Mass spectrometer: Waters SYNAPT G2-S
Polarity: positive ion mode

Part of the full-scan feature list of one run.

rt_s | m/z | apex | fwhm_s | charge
298 | 375.855 | 3.8e2 | 19 | -
298 | 224.928 | 3.1e2 | 23 | -
298 | 117.960 | 2.9e2 | 17 | -
298 | 246.908 | 2.4e2 | 9 | -
298 | 300.916 | 2.3e2 | 9 | -
298 | 217.954 | 1.7e2 | 12 | -
299 | 286.930 | 8.1e2 | 18 | -
299 | 192.940 | 5.9e2 | 14 | -
299 | 387.926 | 4.8e2 | 13 | -
299 | 278.039 | 4.2e2 | 65 | -
299 | 240.928 | 3.3e2 | 12 | -
299 | 221.164 | 3.1e2 | 16 | -
299 | 215.994 | 2.7e2 | 16 | -
299 | 230.144 | 2.5e2 | 11 | -
299 | 86.964 | 2.3e2 | 8 | -
299 | 101.026 | 2.0e2 | 9 | -
299 | 329.072 | 1.8e2 | 12 | -
300 | 237.885 | 4.3e2 | 32 | -
300 | 149.962 | 2.4e2 | 12 | -
300 | 87.004 | 2.4e2 | 6 | -
300 | 211.435 | 1.6e2 | 10 | -
301 | 199.131 | 1.1e3 | 8 | -
301 | 134.943 | 4.0e2 | 72 | -
301 | 168.015 | 3.7e2 | 25 | -
301 | 144.993 | 2.5e2 | 19 | -
301 | 237.013 | 2.5e2 | 12 | -
301 | 239.957 | 2.4e2 | 11 | -
301 | 309.949 | 2.3e2 | 6 | -
301 | 362.872 | 1.8e2 | 7 | -
301 | 279.091 | 1.8e2 | 7 | -
302 | 381.727 | 2.2e3 | 4 | 2
302 | 745.420 | 1.6e3 | 4 | -
302 | 142.967 | 5.4e2 | 7 | -
302 | 381.117 | 4.2e2 | 13 | -
302 | 103.017 | 2.6e2 | 23 | -
302 | 264.963 | 2.6e2 | 19 | -
302 | 221.018 | 2.1e2 | 11 | -
303 | 229.076 | 5.6e2 | 12 | -
303 | 137.964 | 4.4e2 | 7 | -
303 | 211.065 | 4.2e2 | 12 | -
303 | 318.863 | 4.0e2 | 14 | -
303 | 371.166 | 3.6e2 | 18 | -
303 | 178.992 | 3.5e2 | 22 | -
303 | 195.101 | 2.8e2 | 10 | -
303 | 256.933 | 2.4e2 | 8 | -
304 | 261.132 | 6.0e2 | 17 | -
304 | 364.909 | 5.1e2 | 18 | -
304 | 111.011 | 3.2e2 | 9 | -
304 | 289.927 | 2.8e2 | 15 | -
304 | 112.969 | 2.4e2 | 10 | -
304 | 251.981 | 2.2e2 | 9 | -
304 | 172.152 | 2.0e2 | 7 | -
306 | 244.937 | 5.4e2 | 4 | -
306 | 393.211 | 4.5e2 | 20 | -
306 | 436.229 | 4.5e2 | 5 | -
306 | 145.990 | 4.5e2 | 9 | -
306 | 348.895 | 3.0e2 | 15 | -
306 | 131.962 | 2.5e2 | 34 | -
306 | 302.906 | 1.8e2 | 7 | -
307 | 392.750 | 2.3e3 | 3 | -
307 | 789.446 | 1.9e3 | 3 | -
307 | 384.236 | 1.6e3 | 8 | -
307 | 403.209 | 1.0e3 | 4 | -
307 | 401.262 | 1.0e3 | 3 | -
307 | 784.493 | 1.0e3 | 3 | -
307 | 236.951 | 6.6e2 | 6 | -
307 | 138.965 | 5.0e2 | 14 | -
307 | 246.936 | 4.6e2 | 28 | -
307 | 185.024 | 4.1e2 | 22 | -
307 | 250.912 | 3.6e2 | 12 | -
307 | 418.874 | 3.3e2 | 8 | -
307 | 141.052 | 3.2e2 | 19 | -
307 | 200.973 | 2.8e2 | 22 | -
307 | 127.990 | 2.5e2 | 10 | -
308 | 311.081 | 7.2e2 | 4 | -
308 | 418.881 | 4.6e2 | 32 | -
308 | 188.024 | 2.9e2 | 52 | -
308 | 369.354 | 1.8e2 | 10 | -
308 | 274.915 | 1.7e2 | 10 | -
308 | 249.902 | 1.4e2 | 7 | -
309 | 111.969 | 1.0e3 | 162 | -
309 | 458.742 | 4.1e2 | 4 | -
309 | 384.202 | 3.4e2 | 8 | -
309 | 213.147 | 2.8e2 | 28 | -
309 | 176.937 | 2.4e2 | 10 | -
309 | 171.994 | 2.0e2 | 9 | -
310 | 259.966 | 4.4e2 | 25 | -
310 | 230.146 | 3.7e2 | 38 | -
310 | 394.859 | 3.1e2 | 51 | -
310 | 236.924 | 2.9e2 | 12 | -
310 | 183.988 | 2.9e2 | 23 | -
310 | 223.989 | 2.9e2 | 36 | -
310 | 927.741 | 2.3e2 | 6 | -
311 | 414.762 | 2.5e3 | 3 | -
311 | 423.276 | 1.8e3 | 3 | -
311 | 455.766 | 5.2e2 | 4 | -
311 | 176.973 | 4.3e2 | 21 | -
311 | 133.976 | 4.2e2 | 14 | -
311 | 286.919 | 3.7e2 | 11 | -
311 | 304.895 | 3.4e2 | 37 | -
311 | 258.926 | 3.3e2 | 24 | -
311 | 194.118 | 3.3e2 | 46 | -
311 | 90.527 | 3.1e2 | 28 | -
311 | 136.933 | 2.1e2 | 6 | -
312 | 331.211 | 7.4e2 | 6 | -
312 | 110.976 | 5.3e2 | 11 | -
312 | 150.113 | 4.8e2 | 17 | -
312 | 481.262 | 4.1e2 | 12 | -
312 | 202.895 | 3.1e2 | 15 | -
313 | 270.943 | 1.1e3 | 4 | -
313 | 118.087 | 8.6e2 | 178 | -
313 | 272.940 | 7.1e2 | 4 | -
313 | 477.777 | 6.5e2 | 5 | -
313 | 320.900 | 4.0e2 | 32 | -
313 | 474.837 | 3.6e2 | 18 | -
313 | 236.169 | 2.5e2 | 13 | -
314 | 877.499 | 9.5e2 | 3 | -
314 | 208.987 | 5.4e2 | 39 | -
314 | 701.396 | 4.6e2 | 13 | -
314 | 132.977 | 4.2e2 | 56 | -
314 | 191.105 | 2.9e2 | 15 | -
314 | 124.088 | 2.9e2 | 13 | -
314 | 318.902 | 2.3e2 | 27 | -
314 | 138.993 | 2.3e2 | 24 | -
314 | 348.866 | 2.2e2 | 11 | -
314 | 101.985 | 2.1e2 | 15 | -
315 | 255.944 | 1.3e3 | 178 | -
315 | 142.964 | 1.1e3 | 35 | -
315 | 220.935 | 1.0e3 | 110 | -
315 | 502.268 | 1.0e3 | 3 | -
315 | 193.131 | 7.9e2 | 67 | -
315 | 145.000 | 6.3e2 | 31 | -
315 | 236.951 | 5.3e2 | 17 | -
315 | 384.208 | 3.9e2 | 8 | -
315 | 160.972 | 3.4e2 | 37 | -
315 | 265.903 | 3.1e2 | 19 | -
315 | 172.153 | 1.9e2 | 10 | -
316 | 296.918 | 1.2e3 | 108 | -
316 | 142.960 | 7.7e2 | 16 | -
316 | 499.791 | 6.9e2 | 6 | -
316 | 155.976 | 6.1e2 | 27 | -
316 | 90.948 | 5.8e2 | 13 | -
316 | 369.085 | 4.9e2 | 34 | -
316 | 287.889 | 4.2e2 | 33 | -
316 | 240.929 | 3.6e2 | 14 | -
316 | 152.002 | 3.5e2 | 31 | -
316 | 223.907 | 3.3e2 | 12 | -
316 | 284.898 | 3.1e2 | 8 | -
316 | 87.005 | 2.6e2 | 7 | -
316 | 178.992 | 2.5e2 | 8 | -
316 | 219.898 | 2.5e2 | 12 | -
316 | 334.913 | 2.3e2 | 8 | -
316 | 156.966 | 2.2e2 | 9 | -
317 | 458.790 | 3.2e3 | 3 | -
317 | 467.302 | 3.2e3 | 3 | -
317 | 218.912 | 7.4e2 | 20 | -
317 | 314.928 | 5.1e2 | 11 | -
317 | 152.949 | 4.4e2 | 23 | -
317 | 305.158 | 3.5e2 | 51 | -
317 | 423.132 | 3.5e2 | 19 | -
317 | 172.956 | 3.3e2 | 19 | -
317 | 216.940 | 3.3e2 | 11 | -
317 | 158.928 | 3.1e2 | 43 | -
317 | 447.199 | 2.5e2 | 8 | -
318 | 127.982 | 6.7e2 | 7 | -
318 | 128.986 | 6.4e2 | 38 | -
318 | 396.884 | 5.1e2 | 12 | -
318 | 309.202 | 4.0e2 | 7 | -
318 | 524.281 | 3.8e2 | 5 | -
318 | 297.876 | 2.6e2 | 16 | -
318 | 273.956 | 2.4e2 | 8 | -
319 | 480.801 | 2.5e3 | 3 | -
319 | 483.280 | 2.4e3 | 3 | -
319 | 198.941 | 6.3e2 | 64 | -
319 | 145.986 | 5.8e2 | 20 | -
319 | 309.950 | 3.4e2 | 10 | -
319 | 121.028 | 3.3e2 | 27 | -
320 | 286.925 | 7.4e2 | 7 | -
320 | 118.036 | 6.1e2 | 83 | -
320 | 108.518 | 4.1e2 | 12 | -
320 | 302.893 | 3.8e2 | 38 | -
320 | 486.869 | 2.6e2 | 12 | -
320 | 216.911 | 2.5e2 | 8 | -
320 | 136.932 | 2.3e2 | 9 | -
321 | 360.849 | 6.3e2 | 43 | -
321 | 413.225 | 5.8e2 | 3 | -
321 | 129.021 | 5.7e2 | 44 | -
321 | 238.023 | 4.4e2 | 8 | -
321 | 147.985 | 4.3e2 | 7 | -
321 | 215.995 | 2.2e2 | 11 | -
322 | 139.983 | 3.4e2 | 12 | -
322 | 60.987 | 3.3e2 | 11 | -
322 | 237.940 | 3.1e2 | 13 | -
322 | 300.915 | 2.9e2 | 13 | -
323 | 275.889 | 7.8e2 | 45 | -
323 | 387.927 | 4.4e2 | 25 | -
323 | 125.964 | 3.9e2 | 45 | -
323 | 251.982 | 3.8e2 | 18 | -
323 | 193.002 | 3.4e2 | 30 | -
323 | 184.962 | 3.3e2 | 21 | -
323 | 236.920 | 3.2e2 | 11 | -
323 | 195.956 | 3.1e2 | 20 | -
323 | 164.483 | 2.6e2 | 9 | -
323 | 234.913 | 2.3e2 | 7 | -
324 | 246.864 | 4.1e2 | 13 | -
324 | 318.867 | 3.3e2 | 20 | -
324 | 135.003 | 3.1e2 | 9 | -
324 | 152.953 | 3.0e2 | 28 | -
324 | 225.998 | 2.3e2 | 9 | -
324 | 145.974 | 1.8e2 | 11 | -
326 | 224.957 | 3.9e2 | 19 | -
326 | 86.019 | 3.4e2 | 46 | -
326 | 118.968 | 2.3e2 | 13 | -
327 | 261.130 | 6.2e2 | 14 | -
327 | 197.918 | 3.3e2 | 16 | -
327 | 474.837 | 2.9e2 | 8 | -
327 | 138.991 | 2.7e2 | 10 | -
328 | 142.968 | 5.9e2 | 15 | -
328 | 280.984 | 5.8e2 | 32 | -
328 | 144.044 | 4.0e2 | 35 | -
328 | 413.269 | 3.1e2 | 26 | -
328 | 537.325 | 2.5e2 | 6 | -
328 | 180.068 | 2.4e2 | 13 | -
329 | 493.353 | 3.4e2 | 20 | -
329 | 183.988 | 3.3e2 | 12 | -
329 | 393.212 | 2.7e2 | 7 | -
329 | 145.956 | 2.3e2 | 15 | -
330 | 143.963 | 3.7e2 | 9 | -
330 | 309.938 | 3.7e2 | 49 | -
330 | 172.957 | 2.0e2 | 7 | -
331 | 129.956 | 4.4e2 | 11 | -
331 | 199.131 | 2.6e2 | 17 | -
331 | 315.180 | 2.6e2 | 6 | -
331 | 224.929 | 2.5e2 | 10 | -
331 | 341.216 | 2.4e2 | 13 | -
331 | 433.184 | 2.3e2 | 5 | -
331 | 496.827 | 2.3e2 | 18 | -
331 | 195.003 | 2.2e2 | 23 | -
331 | 424.898 | 2.0e2 | 13 | -
332 | 176.973 | 3.4e2 | 12 | -
332 | 131.951 | 2.9e2 | 20 | -
332 | 275.939 | 2.5e2 | 10 | -
332 | 265.025 | 2.2e2 | 8 | -
333 | 145.036 | 1.2e3 | 178 | -
333 | 292.074 | 7.1e2 | 23 | -
333 | 366.866 | 4.1e2 | 52 | -
333 | 131.931 | 3.7e2 | 58 | -
333 | 144.994 | 3.1e2 | 13 | -
333 | 164.129 | 3.0e2 | 22 | -
333 | 254.918 | 2.6e2 | 10 | -
333 | 193.979 | 2.4e2 | 14 | -
333 | 233.968 | 2.2e2 | 6 | -
334 | 114.966 | 9.4e2 | 32 | -
334 | 186.923 | 5.0e2 | 51 | -
334 | 222.961 | 4.9e2 | 55 | -
334 | 309.946 | 3.7e2 | 7 | -
334 | 273.954 | 3.7e2 | 15 | -
334 | 181.936 | 3.4e2 | 13 | -
334 | 326.933 | 3.2e2 | 13 | -
334 | 480.851 | 3.1e2 | 27 | -
334 | 371.160 | 3.0e2 | 7 | -
334 | 356.909 | 3.0e2 | 13 | -
335 | 148.978 | 5.7e2 | 80 | -
335 | 185.024 | 4.0e2 | 10 | -
335 | 927.744 | 4.0e2 | 23 | -
335 | 180.949 | 3.9e2 | 18 | -
335 | 121.028 | 3.8e2 | 14 | -
335 | 111.011 | 3.4e2 | 31 | -
335 | 280.037 | 3.3e2 | 15 | -
335 | 216.906 | 3.1e2 | 8 | -
335 | 193.004 | 3.0e2 | 12 | -
335 | 246.864 | 2.7e2 | 13 | -
335 | 313.184 | 2.6e2 | 13 | -
335 | 95.975 | 1.9e2 | 8 | -
336 | 238.027 | 8.2e2 | 41 | -
336 | 286.922 | 3.7e2 | 9 | -
336 | 250.911 | 2.9e2 | 10 | -
336 | 251.982 | 2.7e2 | 7 | -
336 | 163.941 | 2.6e2 | 23 | -
336 | 99.513 | 2.5e2 | 9 | -
336 | 210.953 | 2.5e2 | 9 | -
336 | 237.887 | 2.5e2 | 23 | -
336 | 329.072 | 2.4e2 | 7 | -
336 | 136.932 | 2.4e2 | 11 | -
336 | 178.961 | 2.2e2 | 8 | -
337 | 325.869 | 4.2e2 | 11 | -
337 | 228.895 | 3.0e2 | 31 | -
337 | 165.008 | 2.3e2 | 10 | -
337 | 199.094 | 1.7e2 | 7 | -
338 | 389.252 | 1.0e3 | 5 | -
338 | 142.961 | 9.7e2 | 6 | -
338 | 284.895 | 6.4e2 | 24 | -
338 | 114.092 | 6.2e2 | 18 | -
338 | 239.968 | 4.4e2 | 45 | -
338 | 237.940 | 4.3e2 | 17 | -
338 | 216.952 | 3.7e2 | 48 | -
338 | 357.148 | 3.5e2 | 11 | -
338 | 231.894 | 3.4e2 | 18 | -
338 | 360.849 | 3.4e2 | 8 | -
338 | 435.168 | 2.8e2 | 37 | -
338 | 111.022 | 2.8e2 | 12 | -
338 | 328.257 | 2.6e2 | 5 | -
338 | 548.839 | 2.6e2 | 9 | -
339 | 138.995 | 3.6e2 | 17 | -
339 | 269.922 | 3.2e2 | 10 | -
339 | 172.153 | 3.1e2 | 9 | -
339 | 92.950 | 2.2e2 | 7 | -
339 | 331.847 | 2.1e2 | 11 | -
340 | 154.991 | 2.0e3 | 152 | 1
340 | 200.973 | 3.6e2 | 7 | -
340 | 297.878 | 3.1e2 | 11 | -
340 | 304.896 | 2.9e2 | 8 | -
340 | 176.936 | 2.9e2 | 5 | -
340 | 111.040 | 2.4e2 | 13 | -
340 | 164.962 | 2.3e2 | 8 | -
341 | 87.005 | 3.9e2 | 21 | -
341 | 101.985 | 2.5e2 | 9 | -
342 | 142.962 | 1.3e3 | 17 | -
342 | 215.126 | 6.0e2 | 31 | -
342 | 147.991 | 4.5e2 | 34 | -
342 | 239.963 | 3.3e2 | 9 | -
342 | 210.951 | 3.0e2 | 9 | -
342 | 148.940 | 2.2e2 | 20 | -
343 | 114.968 | 7.4e2 | 9 | -
343 | 126.972 | 7.2e2 | 20 | -
343 | 293.899 | 4.4e2 | 10 | -
343 | 68.994 | 3.9e2 | 16 | -
343 | 246.937 | 3.6e2 | 9 | -
344 | 297.056 | 2.2e3 | 4 | -
344 | 56.965 | 1.8e3 | 211 | -
344 | 231.972 | 1.0e3 | 77 | -
344 | 418.884 | 4.7e2 | 17 | -
344 | 169.978 | 3.8e2 | 54 | -
344 | 202.896 | 3.5e2 | 20 | -
344 | 197.918 | 2.8e2 | 21 | -
344 | 370.881 | 2.3e2 | 11 | -
346 | 180.990 | 4.1e2 | 10 | -
346 | 219.899 | 3.6e2 | 19 | -
346 | 234.944 | 3.5e2 | 21 | -
346 | 216.922 | 3.1e2 | 27 | -
346 | 360.845 | 2.7e2 | 13 | -
347 | 100.025 | 1.1e3 | 129 | -
347 | 175.968 | 7.9e2 | 12 | -
347 | 215.922 | 5.8e2 | 58 | -
347 | 88.982 | 5.1e2 | 55 | -
347 | 139.051 | 5.0e2 | 23 | -
347 | 150.015 | 3.8e2 | 26 | -
347 | 216.942 | 3.7e2 | 13 | -
347 | 334.911 | 2.2e2 | 16 | -
348 | 486.869 | 3.2e2 | 14 | -
349 | 508.314 | 8.9e2 | 3 | -
349 | 199.182 | 6.6e2 | 34 | -
349 | 246.934 | 4.0e2 | 5 | -
349 | 109.516 | 3.8e2 | 20 | -
350 | 88.953 | 1.2e3 | 182 | -
351 | 126.990 | 1.5e3 | 176 | -
351 | 258.944 | 5.3e2 | 41 | -
351 | 129.022 | 4.9e2 | 32 | -
351 | 178.992 | 4.5e2 | 17 | -
351 | 223.908 | 3.9e2 | 23 | -
351 | 251.981 | 3.5e2 | 16 | -
351 | 254.951 | 3.4e2 | 4 | -
351 | 118.968 | 2.5e2 | 14 | -
352 | 236.163 | 7.0e2 | 6 | -
353 | 297.879 | 3.0e2 | 11 | -
353 | 135.946 | 2.9e2 | 20 | -
354 | 78.997 | 1.3e3 | 7 | -
354 | 112.007 | 4.2e2 | 46 | -
354 | 234.948 | 3.8e2 | 5 | -
354 | 140.996 | 3.8e2 | 12 | -
354 | 150.113 | 3.5e2 | 13 | -
354 | 158.929 | 3.2e2 | 17 | -
355 | 86.965 | 3.9e2 | 32 | -
355 | 393.211 | 3.4e2 | 5 | -
356 | 447.293 | 1.1e3 | 4 | -
356 | 117.936 | 5.0e2 | 26 | -
356 | 241.884 | 4.3e2 | 90 | -
356 | 309.205 | 4.1e2 | 23 | -
356 | 265.904 | 2.9e2 | 14 | -
358 | 689.373 | 2.8e3 | 3 | -
358 | 684.418 | 2.8e3 | 3 | -
358 | 218.940 | 1.5e3 | 232 | -
358 | 413.267 | 3.9e2 | 6 | -
358 | 127.991 | 3.6e2 | 36 | -
358 | 188.023 | 2.7e2 | 7 | -
359 | 156.976 | 4.2e2 | 29 | -
359 | 89.941 | 4.2e2 | 43 | -
359 | 438.193 | 3.9e2 | 7 | -
359 | 280.037 | 3.2e2 | 16 | -
360 | 116.976 | 2.3e3 | 56 | -
360 | 129.980 | 1.3e3 | 170 | -
360 | 163.941 | 4.3e2 | 10 | -
360 | 89.508 | 3.7e2 | 12 | -
360 | 177.007 | 2.6e2 | 7 | -
361 | 400.208 | 2.8e3 | 3 | -
361 | 195.913 | 1.0e3 | 47 | -
361 | 182.962 | 6.7e2 | 103 | -
361 | 129.956 | 4.6e2 | 10 | -
361 | 146.996 | 3.3e2 | 7 | -
361 | 234.943 | 2.7e2 | 6 | -
